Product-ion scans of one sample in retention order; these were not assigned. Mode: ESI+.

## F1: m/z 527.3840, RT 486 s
162.8982 75
180.9167 53
184.8846 100
189.1127 58
207.0095 46
237.2233 66
331.3028 21
353.7605 40
384.7603 39
402.7383 41
425.7286 54
443.3804 38
464.7245 59
508.2997 25
525.2896 37
525.3092 45

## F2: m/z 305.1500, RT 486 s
162.9086 7
238.9117 8
244.9435 12
255.9119 14
257.8912 12
281.8969 21
285.8153 10
286.2106 6
301.1027 5
303.1437 8
303.2292 8
305.1542 100

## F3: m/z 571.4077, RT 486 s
155.1763 100
162.9043 75
220.1438 80
277.2110 39
287.1382 63
291.1525 48
308.8292 96
311.8627 55
341.8678 70
373.3113 79
457.8944 99
515.3138 53
528.0128 45
537.0030 55
569.3029 60
569.3937 60
569.4339 39
569.5103 46

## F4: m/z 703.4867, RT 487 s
133.0816 1
257.1759 1
271.0852 2
309.1670 2
311.3135 3
312.3224 2
353.2348 1
385.1459 2
390.1947 1
409.3555 1
419.2174 3
421.2491 2
430.8231 1
446.7217 1
460.7833 1
478.7499 2
611.3250 1
638.3529 1
638.6932 1
664.6497 1
673.1467 1
674.6240 2
684.5219 1
699.5392 1
700.4667 2
701.4131 2
701.9846 2
703.4957 100

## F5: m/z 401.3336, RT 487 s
90.9725 55
120.0875 62
123.1157 20
135.1167 52
155.0370 54
159.0796 43
161.1343 72
163.1113 71
173.0922 66
173.1300 79
175.1473 53
178.1285 93
184.8833 47
210.1353 84
220.0882 17
227.0536 67
229.1579 74
229.1879 71
231.9247 68
245.2234 75
283.9487 49
299.2306 82
327.2724 73
333.1433 19
358.9550 41
383.3393 100
384.3440 77
399.3366 62

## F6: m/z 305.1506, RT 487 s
107.9606 14
180.9109 92
212.8808 100
243.8828 74
255.9008 87

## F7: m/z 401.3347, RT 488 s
107.0821 23
159.0798 26
159.1139 22
161.1303 46
163.1122 23
163.1487 24
173.1269 24
174.1368 30
177.1667 44
187.1453 21
192.1824 21
192.9864 17
203.1787 22
247.1697 19
247.2450 17
269.2245 30
270.2322 28
301.2406 14
311.2872 21
312.1882 24
373.3667 19
381.3213 14
382.3608 21
383.3243 100
398.8115 10
399.2283 17

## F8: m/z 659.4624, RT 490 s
133.0875 39
177.1091 72
178.1503 30
242.8417 29
259.1172 37
287.1423 31
306.9340 38
311.2355 37
345.2380 19
354.7802 36
367.9578 22
375.2605 25
384.2099 23
386.3515 20
423.3311 31
432.2804 29
440.7831 19
507.6984 19
521.4164 33
542.3539 33
572.6222 28
594.1884 38
621.0439 24
637.0359 23
641.2979 25
647.1347 28
657.4556 47
659.4710 100

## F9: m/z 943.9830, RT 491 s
225.8835 19
284.8054 11
384.1886 14
406.1759 14
423.3417 12
439.1590 14
443.1441 13
446.7332 17
446.9491 12
454.8479 25
478.7812 17
564.4255 17
575.7877 9
579.3870 12
608.5940 10
661.5142 10
684.5858 21
687.6177 11
694.7381 10
710.2300 13
773.5506 14
812.8980 10
816.5420 12
823.2351 7
892.3699 5
923.8596 10
941.6600 13
943.9865 100

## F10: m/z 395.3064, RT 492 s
121.0322 13
130.9947 10
202.1429 9
261.9493 13
338.1988 12
355.2949 9
393.0645 7
393.2069 25
395.3106 100

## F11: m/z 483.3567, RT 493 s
173.1478 5
301.1371 2
308.2920 2
312.8597 1
330.7869 3
336.0399 3
402.2227 5
467.3841 6
480.3203 1
481.3610 15
483.3616 100

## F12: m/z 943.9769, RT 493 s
465.7696 99
539.0082 40
552.6652 63
597.3120 93
597.9119 81
615.6426 53
693.5983 90
809.5628 100
870.4084 79
925.7940 26
940.6392 96

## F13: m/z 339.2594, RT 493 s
99.1150 21
221.0899 14
226.2227 21
277.0037 20
296.8500 19
301.2041 15
335.8231 12
337.1062 37
339.2644 100

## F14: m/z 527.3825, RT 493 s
82.9424 50
143.9229 100
182.8976 38
190.9028 67
248.9176 62
253.8898 74
311.7498 62
369.6795 29
403.7176 96
452.7058 92
495.3632 46
502.1493 52
511.7473 37
525.3779 44

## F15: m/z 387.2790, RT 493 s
125.0956 17
252.8783 21
267.3259 5
340.8384 15
359.2518 15
367.8143 26
371.2166 8
385.2841 12
387.2829 100

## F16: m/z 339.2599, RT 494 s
90.9754 5
101.0603 5
169.1953 3
205.0401 2
290.8639 3
322.8173 4
337.0963 5
337.1856 3
339.2649 100

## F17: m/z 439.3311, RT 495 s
162.9116 71
178.8767 100
311.1260 27
325.2734 94
325.8050 60
327.1015 68
382.2458 13
392.8073 25
395.7812 66
399.7591 76
410.7811 66
436.4272 65
437.2366 63
437.3258 47
437.6805 21
437.7664 26

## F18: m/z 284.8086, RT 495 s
210.8737 34
238.8849 23
261.8951 38
263.8895 43
279.9049 100
279.9514 33
280.0944 5
283.1716 60

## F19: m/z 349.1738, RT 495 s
158.9704 58
162.9037 93
301.8995 48
303.8295 54
305.2570 83
307.1488 48
314.2992 68
330.9753 34
331.2954 100
332.3016 50
347.3187 38

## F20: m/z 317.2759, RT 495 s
85.0726 16
86.0688 10
109.1026 8
125.0911 8
147.1195 9
148.9323 12
149.1304 15
159.1134 13
172.1251 5
173.1277 10
175.1449 4
189.1563 7
191.1696 14
193.1604 10
203.0700 9
215.1803 24
217.1936 16
218.1890 4
229.1933 5
231.1973 5
233.2201 6
245.2136 7
267.7742 3
271.0259 7
273.2534 8
299.2758 54
315.1687 6
317.2795 100

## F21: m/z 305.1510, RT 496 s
89.0606 100
170.1617 19
193.8818 77
207.1218 71
211.8917 63
232.0146 50
238.8754 78
249.0402 52
265.8857 73
267.0562 56
280.9041 60
281.8966 94
283.8876 65
285.2776 52
286.8946 77
294.1385 88

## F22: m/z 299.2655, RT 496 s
141.9906 18
175.1504 79
184.8854 100
215.1849 70
233.9620 64
252.8858 78
253.9037 45
263.0955 43
294.0679 85

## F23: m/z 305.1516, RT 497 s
90.9738 100
163.9063 72
214.8723 94
218.9280 43
247.0450 67
247.9568 57
280.9096 51

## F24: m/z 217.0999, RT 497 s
90.9757 98
148.9594 46
158.9612 100
176.0786 81
194.9612 46

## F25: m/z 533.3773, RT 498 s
80.9472 4
150.0868 9
162.8825 7
175.1331 8
184.8764 8
195.0908 8
227.0921 7
251.1277 9
252.1158 9
293.1144 9
294.9427 3
320.8594 6
347.1681 9
366.2210 13
368.1645 6
420.8526 5
427.9858 9
444.7612 6
464.7123 6
466.8147 6
475.3299 5
511.3909 4
512.7325 6
514.9275 6
529.8865 8
531.4861 6
531.8721 22
533.3829 100

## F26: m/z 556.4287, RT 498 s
219.0940 28
223.0633 22
226.9572 7
242.8429 14
265.2072 7
293.1940 21
308.2188 27
309.8167 30
334.2703 66
338.8107 27
342.7662 22
376.9808 10
392.3626 29
466.8571 24
476.2941 38
504.3184 27
508.5431 33
538.4676 33
553.3875 34
553.4398 21
553.8777 81
554.3994 31
554.6231 17
556.4303 100

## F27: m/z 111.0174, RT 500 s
110.0727 100
111.0162 5
111.0534 10
111.0883 46

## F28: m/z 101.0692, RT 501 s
101.0242 5
101.0696 100
101.0946 15

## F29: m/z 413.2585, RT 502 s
162.9077 34
301.1402 100
349.2108 16
367.1291 47
397.1611 13
409.3542 12

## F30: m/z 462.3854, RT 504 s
124.0367 16
138.0949 15
154.0838 13
191.1298 19
205.1422 9
268.3022 21
400.2344 18
416.3824 11
416.4148 17
417.3768 26
424.9719 12
444.3835 51
445.3745 37
445.6636 10
446.3918 11
447.1757 8
462.3891 100

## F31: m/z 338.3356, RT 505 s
83.0857 27
111.0809 34
135.1161 28
142.1187 12
156.1302 8
158.0421 25
185.1824 37
190.9014 32
200.8937 33
209.9230 32
211.2053 27
213.2120 17
219.2090 35
224.0422 9
224.2450 13
251.2366 25
277.2784 26
298.8799 6
298.9060 6
300.9291 26
303.3096 23
320.2773 25
321.3198 100
321.8685 15
322.3311 41

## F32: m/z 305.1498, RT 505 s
164.1538 61
167.0424 54
183.1086 74
217.8900 75
237.8916 53
239.8761 46
244.8779 71
260.8650 76
261.8427 48
262.9252 75
263.8873 51
265.8870 76
283.8964 55
300.9066 53
303.1461 100

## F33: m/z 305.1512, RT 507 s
170.0336 55
183.8609 12
194.8663 47
216.8792 57
217.8822 39
245.8761 53
263.9012 48
266.9308 58
281.8983 100
303.3047 55

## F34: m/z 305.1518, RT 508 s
90.9768 100
162.9029 72
163.9057 96
198.9289 33
239.8771 58
258.8850 96
281.2017 58
281.8866 35
286.8083 55
300.9134 94

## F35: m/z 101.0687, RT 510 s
99.9520 17
100.5066 6
101.0699 100
101.0905 13

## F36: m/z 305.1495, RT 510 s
195.1100 49
235.8911 37
238.9063 62
239.8806 65
281.9033 100

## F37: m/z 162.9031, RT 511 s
131.0017 100
133.9736 79
143.9577 79
162.9071 67

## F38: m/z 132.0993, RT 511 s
86.0958 31
89.0556 29
106.0162 36
112.0168 33
116.9740 15
132.0996 100

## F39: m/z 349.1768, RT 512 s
195.1729 4
299.9920 10
300.8294 14
349.1805 100

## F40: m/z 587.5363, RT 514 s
80.9476 71
117.0872 84
158.9632 61
240.0580 50
255.1177 41
257.2369 21
307.2458 70
310.2842 76
311.0388 86
322.8240 73
352.9031 59
374.8830 12
406.1445 64
418.8349 43
427.8079 71
457.3058 69
458.8480 61
518.3407 90
530.2590 45
557.3087 100
568.7707 94
577.4149 31
585.4219 31

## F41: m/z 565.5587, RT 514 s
167.1020 15
281.2906 28
282.2768 100
283.2823 22
299.2991 38
300.2899 13
302.8208 23
310.3092 55
311.3076 21
312.3191 37
312.9467 4
313.0343 9
327.3474 9
329.3311 8
334.9730 12
340.7742 10
362.8430 10
380.8343 12
505.6833 19
524.6753 11
544.8414 20
563.4381 12
565.5667 69

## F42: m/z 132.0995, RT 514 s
87.1021 32
97.0103 39
97.9528 37
98.9583 19
111.0186 100
115.9621 54
116.9726 28
120.0222 36
126.9276 12
132.1014 53

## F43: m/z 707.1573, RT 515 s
117.0885 33
169.0445 34
186.1253 56
208.0366 40
225.0588 44
236.8646 36
286.0198 38
298.0758 51
304.0174 41
305.0162 46
356.0640 100
356.1064 46
357.0630 99
359.0673 37
373.1034 61
373.1313 52
375.0760 51
431.0819 36
447.1106 38
449.1356 61
456.1333 44
463.1368 43
487.3160 42
536.7035 37
575.5121 59
662.6292 62
675.6176 51
700.1802 42

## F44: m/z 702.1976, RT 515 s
223.0601 90
224.0578 21
225.0436 31
227.2488 24
233.1711 21
234.1483 19
265.0259 19
267.9990 19
285.0072 22
297.0852 23
299.0679 42
300.0573 25
301.0609 29
335.1857 18
355.0637 69
359.0275 18
360.0216 17
371.0996 100
372.0986 33
373.0909 48
429.0829 44
431.0765 22
445.1103 41
446.1263 21
506.1329 18
521.1304 18
534.2668 22
636.1528 21

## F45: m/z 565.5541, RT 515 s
96.0825 17
175.0338 11
187.1443 7
281.2958 26
282.2788 63
283.0219 5
283.2796 17
299.2984 26
300.3052 8
309.3293 9
310.3090 100
311.3094 6
311.3344 8
327.3302 10
328.3483 17
342.7761 9
397.7480 9
400.9954 6
484.7354 9
518.6209 5
532.7049 5
533.0938 5
545.6841 5
563.4233 7
563.4839 7

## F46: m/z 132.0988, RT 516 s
86.1067 100
88.0019 49
109.0246 87
112.0170 31
115.9593 43
116.9714 94
117.9709 18
124.9650 34
126.9615 45

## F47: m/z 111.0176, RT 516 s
97.0066 58
100.0122 81
101.0117 75
108.9106 11
109.0152 100

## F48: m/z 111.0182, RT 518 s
88.0032 95
97.0066 100
107.0104 83

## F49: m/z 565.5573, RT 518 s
174.0250 5
175.0334 3
185.1332 7
281.2942 13
282.2790 74
283.2796 4
286.3000 4
299.3056 26
300.3049 11
309.3234 13
310.3104 71
310.3572 4
311.3124 19
312.3216 4
327.3360 17
366.0091 5
419.7422 4
422.7684 3
426.9124 4
523.9093 5
545.6472 4
563.4159 5
565.5637 100

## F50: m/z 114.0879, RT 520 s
85.7088 2
92.5040 13
114.0908 100

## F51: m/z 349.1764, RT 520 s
123.0504 88
158.9660 61
162.9035 83
169.0423 27
185.8852 100
239.0652 17
277.1166 17
302.2074 51
347.1857 54
347.2929 86
347.3171 71

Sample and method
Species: Homo sapiens
Instrument: maXis
Preparation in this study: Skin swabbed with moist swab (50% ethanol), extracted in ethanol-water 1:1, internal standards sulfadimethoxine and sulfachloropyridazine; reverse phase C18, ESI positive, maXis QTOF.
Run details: method: C18 reverse phase, ESI positive, maXis; material: facial skin swab; clinical group: healthy; extract: ethanol-water 1:1
Study: Shiseido skin samples
